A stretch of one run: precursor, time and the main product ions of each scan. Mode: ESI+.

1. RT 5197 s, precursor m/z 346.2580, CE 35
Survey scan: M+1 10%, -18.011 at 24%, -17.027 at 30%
(158.912 15.0), (168.942 15.6), (177.185 13.7), (207.102 18.9), (267.869 30.9), (274.990 17.0), (293.224 23.8), (297.229 11.3), (308.359 11.4), (310.701 21.7), (314.950 30.8), (327.359 11.5), (328.213 100.0), (329.258 37.2)

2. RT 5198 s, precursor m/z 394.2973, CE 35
(124.930 28.6), (143.831 32.3), (172.096 16.4), (207.101 15.2), (268.075 46.1), (285.079 25.1), (306.690 13.8), (341.140 100.0), (345.066 25.6), (353.176 39.6), (359.163 13.4), (376.267 92.8), (377.160 47.2), (378.753 11.0)

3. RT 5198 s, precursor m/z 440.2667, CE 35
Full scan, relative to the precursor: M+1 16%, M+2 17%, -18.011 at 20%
(128.119 59.1), (145.063 21.6), (160.864 31.2), (261.072 71.9), (277.089 50.2), (297.179 61.8), (318.344 44.1), (394.478 38.4), (395.443 45.6), (413.133 57.0), (420.069 80.4), (422.330 100.0), (423.030 51.6)

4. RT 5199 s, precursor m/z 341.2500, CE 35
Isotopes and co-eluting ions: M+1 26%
(247.235 9.5), (305.291 5.9), (323.326 100.0)

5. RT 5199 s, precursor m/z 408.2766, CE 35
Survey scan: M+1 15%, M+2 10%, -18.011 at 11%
(183.172 10.5), (211.194 16.6), (224.903 18.3), (240.140 22.5), (267.298 23.0), (273.129 13.8), (318.745 9.1), (341.355 45.2), (355.288 38.6), (359.220 20.9), (364.925 13.3), (390.314 100.0), (391.414 13.9), (399.328 31.0)

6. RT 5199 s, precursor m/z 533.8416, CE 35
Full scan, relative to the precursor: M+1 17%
(213.881 31.4), (221.987 14.3), (223.036 32.2), (231.912 15.6), (279.976 20.1), (313.391 22.1), (422.346 54.0), (434.485 86.9), (436.441 62.2), (469.004 29.2), (499.018 28.4), (515.606 87.6), (516.326 69.1), (517.682 100.0)

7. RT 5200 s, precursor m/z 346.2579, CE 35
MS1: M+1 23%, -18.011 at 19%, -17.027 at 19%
(141.078 22.9), (160.976 24.6), (179.036 21.9), (195.090 100.0), (213.096 36.2), (235.103 41.2), (238.973 28.5), (240.974 56.2), (275.275 27.2), (279.332 75.2), (286.134 29.5), (297.178 24.3), (310.865 32.5), (318.294 30.1)

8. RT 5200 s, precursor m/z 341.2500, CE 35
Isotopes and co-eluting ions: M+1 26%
(307.272 11.8), (324.657 7.8), (325.302 100.0)

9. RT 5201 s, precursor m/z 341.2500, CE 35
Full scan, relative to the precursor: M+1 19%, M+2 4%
(299.325 4.2), (323.287 100.0)

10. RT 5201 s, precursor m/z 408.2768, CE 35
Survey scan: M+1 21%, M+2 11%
(243.099 9.7), (259.219 6.8), (287.013 5.8), (318.979 8.7), (321.130 6.2), (334.170 5.7), (341.160 29.0), (359.280 22.3), (367.392 11.8), (373.456 5.7), (389.714 12.2), (390.321 100.0), (391.120 22.4), (399.284 9.2)

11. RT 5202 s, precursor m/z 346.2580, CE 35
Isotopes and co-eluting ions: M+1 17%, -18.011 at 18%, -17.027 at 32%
(139.126 16.9), (169.096 15.6), (186.916 17.2), (189.193 23.4), (209.029 59.9), (210.998 17.2), (251.301 35.2), (275.295 61.2), (279.235 100.0), (293.243 86.6), (297.256 45.5), (327.671 16.3), (328.296 58.7), (329.156 77.0)

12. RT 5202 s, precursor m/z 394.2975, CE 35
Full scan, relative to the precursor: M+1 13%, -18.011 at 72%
(169.000 32.7), (199.210 100.0), (209.005 43.9), (261.717 17.6), (267.289 27.0), (269.330 34.4), (271.279 16.0), (289.200 37.2), (341.082 54.5), (344.757 17.7), (349.020 35.8), (377.290 62.3)

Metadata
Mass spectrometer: LTQ-FT (Thermo Fisher Scientific)
Sample: blank injection
Title: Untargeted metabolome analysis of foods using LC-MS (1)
